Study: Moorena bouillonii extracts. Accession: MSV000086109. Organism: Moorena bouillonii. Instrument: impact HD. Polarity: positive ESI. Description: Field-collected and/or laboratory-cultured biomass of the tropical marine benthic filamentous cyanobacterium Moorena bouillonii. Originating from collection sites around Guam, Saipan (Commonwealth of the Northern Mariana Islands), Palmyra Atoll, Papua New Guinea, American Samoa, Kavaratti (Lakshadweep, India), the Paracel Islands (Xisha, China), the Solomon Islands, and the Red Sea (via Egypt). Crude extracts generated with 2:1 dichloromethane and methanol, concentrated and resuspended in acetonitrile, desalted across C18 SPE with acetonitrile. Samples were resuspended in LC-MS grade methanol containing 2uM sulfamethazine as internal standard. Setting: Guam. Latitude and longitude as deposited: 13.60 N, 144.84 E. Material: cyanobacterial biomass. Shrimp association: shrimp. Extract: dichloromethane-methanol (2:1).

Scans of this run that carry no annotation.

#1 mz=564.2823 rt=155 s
282.0770 999
310.0729 316
284.0734 290
437.1792 173
283.0795 168
448.3012 121
312.0701 94
416.2742 80
238.1287 79
190.0681 79

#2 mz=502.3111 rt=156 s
502.3108 999
442.2885 120
443.2919 31
410.2592 16
306.1931 10
444.2922 8
412.2749 6
384.2818 5

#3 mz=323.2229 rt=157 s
168.0808 999
136.0512 803
185.1086 200
169.0842 99
153.0790 82
137.0547 75
108.0528 54

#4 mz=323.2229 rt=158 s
168.0808 999
136.0512 795
185.1089 175
169.0844 89
153.0796 85
137.0550 79
108.0528 59

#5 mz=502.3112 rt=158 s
502.3109 999
442.2879 117
443.2913 32
410.2616 20
306.1948 9
460.2975 6
384.2812 6

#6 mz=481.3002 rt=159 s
481.3000 999
343.1904 113
345.2060 106
178.1025 77
238.1288 40
479.2857 29
344.1929 25
346.2088 25
161.0744 24
448.3014 20

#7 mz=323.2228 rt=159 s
168.0808 999
136.0513 785
185.1090 184
169.0837 93
153.0798 75
137.0552 75
108.0525 59

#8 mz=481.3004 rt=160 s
481.3003 999
345.2061 130
343.1907 94
178.1024 39
346.2095 27
479.2845 24
344.1940 21
238.1285 20
161.0742 11
448.3015 9

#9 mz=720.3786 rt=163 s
720.3787 999
282.0771 51
431.2403 49
312.1100 42
310.0732 40
368.6666 36
437.1785 35
564.2819 20
717.3704 18
717.8719 17

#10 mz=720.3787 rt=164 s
720.3787 999
431.2406 48
312.1103 46
282.0772 30
368.6667 29
310.0739 23
437.1792 20
717.3694 16
717.8708 14
369.1691 13

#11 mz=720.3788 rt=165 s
720.3787 999
431.2404 49
312.1107 46
368.6668 27
717.3680 15
282.0775 14
717.8719 14
369.1694 12
432.2442 11
310.0736 9

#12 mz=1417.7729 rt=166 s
720.3791 999
721.3821 417
722.3818 137

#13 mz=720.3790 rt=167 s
720.3795 999
431.2404 47
312.1102 43
368.6667 23
717.3694 14
432.2430 12
369.1691 11
717.8725 10
622.3400 7
718.3712 7

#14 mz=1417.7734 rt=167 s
720.3789 999
721.3820 412
722.3818 134

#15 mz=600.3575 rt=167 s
156.0796 999
128.0815 990
283.1897 233
164.0857 219
446.2964 167
157.0829 96
129.0848 82
447.2992 46

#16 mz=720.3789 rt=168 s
720.3785 999
431.2401 55
312.1105 47
368.6668 21
432.2440 15
717.3690 10
369.1682 9
717.8708 9
313.1132 9
622.3422 8

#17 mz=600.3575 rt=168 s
156.0797 999
128.0815 921
283.1896 242
164.0859 218
446.2961 158
157.0827 76
129.0846 72
447.3000 46
182.1709 46

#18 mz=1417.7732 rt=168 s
720.3786 999
721.3818 411
722.3817 136

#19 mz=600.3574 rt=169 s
156.0796 999
128.0815 979
164.0857 228
283.1894 179
446.2964 142
157.0829 87
129.0851 79
447.3009 48
100.0823 41

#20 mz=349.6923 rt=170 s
128.0815 999
99.0149 518
164.0855 459
156.0795 431
129.0847 78
100.0831 52
283.1889 51
165.0890 51

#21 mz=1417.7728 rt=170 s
720.3787 999
721.3817 405
722.3827 131

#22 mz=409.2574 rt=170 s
128.0815 999
128.0445 373
156.0796 362
111.0165 227
342.2102 85
100.0822 74
129.0844 71
183.0376 59
245.0813 57
155.0423 51

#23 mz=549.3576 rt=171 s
428.2721 999
549.3572 792
516.3267 772
460.2989 423
517.3296 231
429.2746 228
306.1924 211
461.3010 129
348.2063 78
400.2750 77

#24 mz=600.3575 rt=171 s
128.0816 999
156.0794 672
164.0854 166
565.2452 152
566.2423 143
198.0403 142
283.1905 122
446.2971 117
157.0813 65
253.1204 61

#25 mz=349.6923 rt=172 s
128.0815 999
164.0856 501
99.0148 493
156.0796 408
129.0852 73
283.1888 55
157.0827 41
165.0888 40

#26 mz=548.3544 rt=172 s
548.3536 999
428.2720 424
516.3268 309
460.2987 179
429.2752 110
517.3299 101
306.1931 85
461.3022 47
348.2063 35
400.2758 31

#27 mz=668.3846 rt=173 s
260.1143 999
134.0717 518
99.0149 237
387.2213 206
261.1173 152
232.1177 141
135.0753 47
388.2221 43

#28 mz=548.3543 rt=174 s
548.3540 999
428.2716 442
516.3273 327
460.2993 201
429.2755 108
517.3303 105
306.1933 94
461.3029 49
400.2776 38
416.3072 34

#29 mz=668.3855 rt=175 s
260.1146 999
134.0717 465
99.0147 249
387.2200 199
261.1181 173
232.1175 137
135.0750 57

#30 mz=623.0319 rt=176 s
623.0323 999
540.0042 881
477.9856 334
558.0154 293
475.9900 204
393.9647 190
455.9827 177
413.9705 128
415.9666 127
331.9441 109

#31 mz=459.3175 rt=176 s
168.0806 999
457.2986 818
185.1093 432
136.0511 376
323.2213 179
321.2070 135
109.0731 132
345.2066 122
169.0827 110
319.1901 84

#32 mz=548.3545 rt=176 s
548.3546 999
428.2718 385
516.3277 250
460.2994 164
546.3344 94
306.1925 87
429.2744 82
205.1057 73
517.3286 66
359.1743 57

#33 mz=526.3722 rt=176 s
205.1042 999
178.1025 361
161.0741 162
206.1077 148
266.1621 145
444.3065 123
179.0856 95
476.3326 77
196.1145 65
210.1315 65

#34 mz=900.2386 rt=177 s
900.2373 999
804.2386 677
864.2632 643
805.2408 348
806.2380 315
865.2675 309
866.2573 307
840.2154 175
790.2249 173
481.2990 137

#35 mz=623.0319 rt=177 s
623.0314 999
540.0038 906
477.9856 342
558.0151 298
393.9641 203
475.9898 196
455.9828 185
413.9709 130
415.9670 120
331.9442 106

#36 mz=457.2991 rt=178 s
457.2983 999
168.0805 400
185.1096 243
136.0508 237
321.2056 119
455.3576 116
345.2054 93
323.2207 66
153.0792 59
319.1904 57

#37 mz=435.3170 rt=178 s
168.0808 999
185.1087 630
136.0510 589
323.2224 330
297.2053 246
153.0795 165
169.0842 118
105.0415 105
382.2269 89
433.2299 76

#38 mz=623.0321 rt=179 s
623.0312 999
540.0039 859
477.9853 333
558.0143 313
393.9635 207
475.9896 202
455.9832 171
413.9713 131
415.9658 124
331.9441 109

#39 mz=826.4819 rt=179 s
383.2827 999
444.1896 675
142.0624 393
557.2769 391
199.1258 299
270.1935 295
359.1342 267
826.4815 226
384.2866 205
445.1935 175

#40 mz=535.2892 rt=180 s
408.1862 999
535.2891 586
410.1836 351
409.1883 250
276.1807 84
411.1812 62

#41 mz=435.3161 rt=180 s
168.0809 999
185.1086 582
136.0517 405
323.2226 315
297.2042 200
153.0801 156
169.0848 112
105.0409 92
433.2281 89
298.2068 76

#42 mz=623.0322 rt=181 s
623.0317 999
540.0038 847
477.9847 330
558.0154 311
393.9647 199
475.9891 198
455.9829 171
413.9710 134
415.9667 133
331.9444 106

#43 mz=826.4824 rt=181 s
383.2834 999
444.1903 747
142.0624 447
199.1258 441
557.2790 429
270.1940 361
359.1335 336
384.2871 268
826.4805 239
445.1942 195

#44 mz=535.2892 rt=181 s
408.1845 999
535.2877 511
410.1821 321
409.1884 217
276.1807 77
411.1877 61

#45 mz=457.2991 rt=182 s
457.3000 999
168.0817 788
185.1082 737
136.0513 479
323.2260 330
153.0789 272
321.2075 270
455.2829 238
105.0422 217
455.3568 175

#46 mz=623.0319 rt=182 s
623.0315 999
540.0042 850
477.9856 312
558.0148 276
393.9641 200
455.9829 180
475.9902 178
413.9701 125
415.9665 122
541.0062 94

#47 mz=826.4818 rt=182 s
383.2829 999
199.1259 897
444.1900 697
557.2778 543
359.1345 486
142.0628 394
270.1931 362
826.4834 281
468.3384 237
384.2866 226

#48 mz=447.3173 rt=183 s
168.0807 999
136.0511 646
185.1091 567
309.2067 557
153.0798 150
310.2095 118
169.0843 108
186.1122 76
137.0550 73

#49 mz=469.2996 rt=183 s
469.2997 999
331.1898 211
332.1954 38
365.2055 25
345.2062 15
400.2520 14
121.0384 12
105.0427 12
467.2770 10
366.2075 9

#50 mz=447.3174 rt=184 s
168.0808 999
136.0510 645
185.1091 572
309.2063 399
153.0795 155
169.0840 134
310.2090 99
323.2223 68
137.0547 55
186.1116 54

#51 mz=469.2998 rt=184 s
469.2994 999
331.1900 180
345.2061 52
332.1935 45
365.2069 16
346.2069 14
121.0383 13
168.0801 12
467.2863 11
218.1365 10

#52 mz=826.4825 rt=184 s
199.1259 999
557.2771 383
430.1745 269
359.1347 250
468.3387 211
383.2825 202
270.1932 188
826.4825 167
156.0796 164
558.2814 131

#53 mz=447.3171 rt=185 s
168.0807 999
136.0510 530
185.1089 529
309.2067 239
323.2228 198
153.0794 133
169.0839 98
137.0543 64
186.1124 63
310.2096 45

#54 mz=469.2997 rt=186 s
469.2993 999
345.2057 163
331.1902 99
346.2084 39
332.1942 19
121.0381 15
168.0811 10
467.2854 9
218.1369 9
365.2060 8

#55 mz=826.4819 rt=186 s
199.1257 999
557.2769 299
430.1734 275
359.1329 202
468.3376 167
156.0796 159
270.1931 152
826.4779 133
397.2983 130
558.2792 109

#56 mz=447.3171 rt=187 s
168.0808 999
136.0511 627
185.1090 572
309.2064 218
323.2225 207
153.0795 142
169.0844 124
137.0547 64
186.1120 58
374.2586 44

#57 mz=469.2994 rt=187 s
469.2996 999
345.2061 185
331.1893 98
346.2104 40
332.1912 20
467.2841 16
121.0389 14
168.0824 12
185.1092 11
343.1943 8

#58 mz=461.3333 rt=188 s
168.0808 999
185.1089 664
136.0513 509
325.2384 435
459.3247 228
321.2073 166
153.0794 138
169.0842 107
326.2412 98
186.1121 78

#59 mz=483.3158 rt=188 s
483.3157 999
347.2211 143
343.1898 69
348.2255 31
481.2994 27
344.1940 15
372.2433 14
283.2516 12
345.2050 6

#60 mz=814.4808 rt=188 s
270.1933 999
156.0795 898
359.1344 799
430.1741 745
444.1911 630
371.2833 563
116.0438 500
571.2930 415
213.1427 389
456.3388 305

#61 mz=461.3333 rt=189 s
168.0808 999
185.1090 609
136.0512 516
325.2387 355
321.2069 177
459.3247 158
153.0796 139
169.0840 112
186.1123 79
326.2419 74

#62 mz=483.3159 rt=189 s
483.3154 999
347.2221 125
343.1897 85
481.3012 34
348.2250 28
344.1938 14
372.2434 11
283.2510 11
345.2040 7

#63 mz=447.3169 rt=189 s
168.0806 999
185.1090 619
136.0512 519
323.2227 406
374.2584 157
153.0793 132
169.0836 105
324.2253 92
410.2363 81
186.1127 63

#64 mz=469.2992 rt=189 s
469.2999 999
345.2060 276
346.2090 53
168.0815 34
199.1252 23
467.2808 23
136.0512 18
331.1884 12

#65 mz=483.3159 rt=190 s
483.3158 999
347.2222 126
343.1901 82
481.2998 41
348.2249 25
344.1935 17
372.2452 10
345.2058 10
283.2509 9

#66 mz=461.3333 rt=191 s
168.0808 999
185.1092 653
136.0513 503
325.2385 376
321.2073 179
153.0797 143
459.3244 138
169.0843 111
326.2420 87
186.1124 74

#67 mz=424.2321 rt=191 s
356.2268 999
370.2427 350
358.2248 280
357.2303 227
320.2485 169
120.0755 163
392.2047 112
372.2410 101
371.2466 84
394.2023 79

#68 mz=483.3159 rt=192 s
483.3156 999
347.2215 113
343.1904 94
481.2992 34
348.2254 23
344.1925 20
283.2508 11
345.2019 10
303.1837 5

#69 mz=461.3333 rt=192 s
168.0809 999
185.1088 589
136.0513 494
325.2387 301
321.2069 215
153.0795 141
169.0839 102
326.2408 77
186.1120 73
137.0549 49

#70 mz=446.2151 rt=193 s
410.2369 999
374.2589 673
412.2346 283
411.2400 225
375.2620 139

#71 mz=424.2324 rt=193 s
356.2267 999
370.2431 332
358.2244 285
357.2299 216
120.0753 168
320.2485 157
372.2407 95
392.2050 95
371.2464 78
388.2541 64

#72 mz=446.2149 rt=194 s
410.2364 999
374.2588 710
412.2352 292
411.2404 223
375.2632 151

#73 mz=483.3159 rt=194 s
483.3156 999
343.1899 143
481.3004 119
347.2225 88
344.1931 27
285.1718 22
345.2064 22
153.0324 18
303.1851 17
249.1336 17

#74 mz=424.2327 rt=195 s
356.2268 999
370.2431 332
358.2245 275
357.2300 215
120.0756 166
320.2488 134
392.2041 102
372.2401 96
371.2462 79
394.2018 64

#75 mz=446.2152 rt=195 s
410.2368 999
374.2589 638
412.2342 309
411.2397 222
375.2619 139

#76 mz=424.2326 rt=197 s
356.2269 999
370.2430 332
358.2246 286
357.2304 212
120.0756 176
320.2487 147
372.2410 97
392.2045 94
371.2467 77
394.2017 63

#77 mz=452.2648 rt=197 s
416.2861 999
102.0622 640
120.0752 411
418.2818 379
417.2902 247
384.2589 242
412.2310 121
375.2590 114
398.2735 112
385.2475 111

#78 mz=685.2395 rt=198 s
621.2401 999
623.2379 965
559.3231 728
603.3129 651
641.2502 415
639.2509 364
622.2431 331
624.2417 281
560.3248 241
683.4376 233

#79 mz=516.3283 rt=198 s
516.3277 999
388.2387 597
389.2419 137
276.1808 34
446.2828 32
390.2461 26
428.2724 26

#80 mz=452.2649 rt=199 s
416.2874 999
102.0626 748
120.0752 388
384.2585 332
418.2834 302
417.2925 196
105.0411 191
88.0453 150
432.1656 139
385.2453 131

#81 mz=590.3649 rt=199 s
590.3657 999
530.3433 138
531.3454 43
442.2873 33
548.3562 27
416.3092 27
306.1926 25
460.3000 24
178.1017 17
417.3133 9

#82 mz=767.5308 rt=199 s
767.5317 999
378.2915 18
765.4399 14
515.3427 14
765.4037 13
431.1997 11
622.3328 10
764.4385 9
765.3567 8
765.5091 7

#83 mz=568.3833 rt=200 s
178.1025 999
476.3331 449
266.1619 444
444.3057 407
161.0743 316
356.2503 157
477.3367 150
179.1042 130
445.3091 126
179.0887 114

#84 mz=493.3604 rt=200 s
113.0324 999
381.3034 354
254.1971 300
236.1859 140
334.2287 138
316.2165 127
164.0856 96
382.3074 93
100.0827 72
114.0359 69

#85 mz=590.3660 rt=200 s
590.3655 999
530.3431 143
531.3460 50
416.3080 33
442.2882 32
460.2986 25
548.3525 25
306.1946 19
178.1027 18
417.3126 10

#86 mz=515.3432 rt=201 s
388.2390 999
515.3428 430
389.2426 242
276.1806 45

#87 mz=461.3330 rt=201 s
168.0807 999
185.1090 668
323.2228 591
136.0512 523
153.0795 145
324.2261 143
169.0838 112
186.1123 72
137.0549 44

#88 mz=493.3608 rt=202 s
113.0324 999
381.3039 308
254.1976 278
236.1857 119
316.2172 118
334.2281 114
382.3069 82
100.0832 72
114.0358 70
363.2924 61

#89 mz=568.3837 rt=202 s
178.1026 999
476.3333 489
266.1620 484
444.3063 436
161.0742 318
356.2505 176
477.3365 161
445.3099 147
179.1053 126
179.0875 111

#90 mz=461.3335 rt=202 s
168.0809 999
185.1090 668
323.2228 585
136.0512 526
153.0796 143
324.2259 129
169.0840 105
186.1121 75
137.0545 48

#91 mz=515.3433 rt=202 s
388.2389 999
515.3428 397
389.2421 240
276.1810 44

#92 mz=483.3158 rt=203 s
483.3157 999
345.2060 199
346.2090 45
481.3005 21

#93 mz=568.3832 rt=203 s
178.1027 999
476.3332 485
266.1617 485
444.3062 441
161.0745 324
356.2499 170
477.3366 160
445.3092 139
179.1050 128
179.0876 123

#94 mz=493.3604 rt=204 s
113.0324 999
381.3036 321
254.1974 320
316.2169 134
236.1856 134
334.2278 112
164.0855 90
382.3069 84
100.0829 74
114.0358 70

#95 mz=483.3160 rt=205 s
483.3156 999
345.2060 197
346.2092 40
481.3001 34
343.1900 9
375.1645 9

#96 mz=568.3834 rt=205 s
178.1024 999
476.3329 497
266.1617 493
444.3056 461
161.0742 331
356.2499 169
477.3363 154
445.3092 141
179.1046 131
179.0880 111

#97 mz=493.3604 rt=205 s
113.0323 999
381.3036 320
254.1973 301
164.0856 160
316.2168 134
236.1854 123
334.2284 115
147.0572 87
382.3064 87
114.0357 71

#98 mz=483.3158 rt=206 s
483.3156 999
345.2059 202
346.2084 39
481.3003 25
375.1642 14
319.0999 13
408.2212 10

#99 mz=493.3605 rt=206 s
113.0323 999
381.3038 275
254.1976 266
164.0854 249
147.0569 151
236.1858 135
316.2168 117
334.2281 116
382.3077 77
100.0829 74

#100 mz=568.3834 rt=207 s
178.1025 999
266.1615 484
476.3331 422
444.3056 383
161.0742 316
356.2501 156
477.3364 144
179.1048 123
179.0872 117
196.1143 106

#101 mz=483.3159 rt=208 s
483.3157 999
345.2060 219
346.2090 48
408.2211 42
481.3002 41
410.2180 21
375.1637 15
409.2250 14
319.0990 13
343.1909 12

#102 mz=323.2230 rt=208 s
168.0808 999
136.0513 908
185.1092 180
169.0844 91
153.0794 66
108.0525 63
137.0552 60
69.0361 40

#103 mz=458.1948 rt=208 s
168.0808 999
390.1891 736
185.1088 613
136.0511 548
323.2225 466
392.1866 420
354.2110 314
404.2055 255
120.0754 187
391.1928 155

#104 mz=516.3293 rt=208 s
428.2712 999
516.3267 835
306.1933 296
429.2752 286
388.2386 216
396.2448 211
307.1961 53
397.2487 44
389.2415 43

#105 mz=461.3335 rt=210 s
392.1868 999
390.1892 790
168.0809 555
354.2113 540
185.1092 338
406.2029 330
391.1927 311
120.0757 304
136.0512 295
404.2051 267

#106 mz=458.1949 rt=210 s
390.1892 999
392.1866 583
354.2111 470
404.2059 358
120.0754 278
391.1926 214
406.2024 199
426.1676 174
168.0809 168
428.1641 152

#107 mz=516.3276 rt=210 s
428.2713 999
516.3268 761
306.1925 380
396.2432 282
429.2747 266
388.2415 134
307.1945 113
397.2473 107
292.1763 67
430.2762 50

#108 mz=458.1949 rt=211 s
390.1898 999
392.1871 580
354.2111 453
404.2054 345
120.0756 274
391.1934 232
406.2029 204
426.1674 181
428.1648 165
368.2280 134

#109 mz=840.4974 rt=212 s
397.2998 999
444.1907 716
156.0797 440
571.2943 395
270.1936 325
840.4981 265
213.1428 257
359.1343 252
398.3029 247
445.1938 190

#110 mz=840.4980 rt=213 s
397.2997 999
444.1906 661
156.0797 424
571.2937 395
270.1935 305
840.4979 270
398.3032 257
359.1342 254
213.1428 233
445.1936 185

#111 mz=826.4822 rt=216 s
444.1906 999
270.1934 473
359.1345 397
445.1936 273
116.0439 228
557.2779 179
331.1386 120
826.4821 112
360.1373 89
271.1966 84

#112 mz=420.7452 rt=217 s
100.0831 999
182.0436 400
331.1382 343
116.0438 314
121.0381 229
359.1352 209
397.2986 203
270.1936 196
137.1084 169
201.1048 145

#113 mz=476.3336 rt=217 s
178.1022 999
161.0744 297
266.1620 259
473.3407 236
476.3321 189
474.3442 140
122.0336 136
133.0763 135
179.1050 132
444.3047 111

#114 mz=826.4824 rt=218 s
444.1905 999
270.1935 463
359.1348 417
445.1938 266
116.0438 251
557.2775 155
331.1385 128
826.4824 108
360.1371 88
271.1966 80

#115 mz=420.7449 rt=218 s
100.0830 999
182.0440 474
331.1382 369
116.0438 339
102.0626 275
397.2996 249
121.0383 237
382.3234 232
359.1348 226
270.1929 205

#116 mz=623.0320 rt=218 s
623.0316 999
540.0045 854
477.9854 325
558.0153 262
393.9635 197
475.9897 178
455.9822 156
413.9712 113
415.9668 104
331.9444 99

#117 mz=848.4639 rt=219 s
848.4638 999
694.3257 179
695.3290 65
696.3281 23
597.2731 12
530.3438 10
551.2654 8

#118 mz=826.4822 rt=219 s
444.1904 999
270.1933 471
359.1344 432
445.1933 276
116.0437 261
557.2775 154
331.1378 134
826.4807 96
360.1371 95
271.1967 84
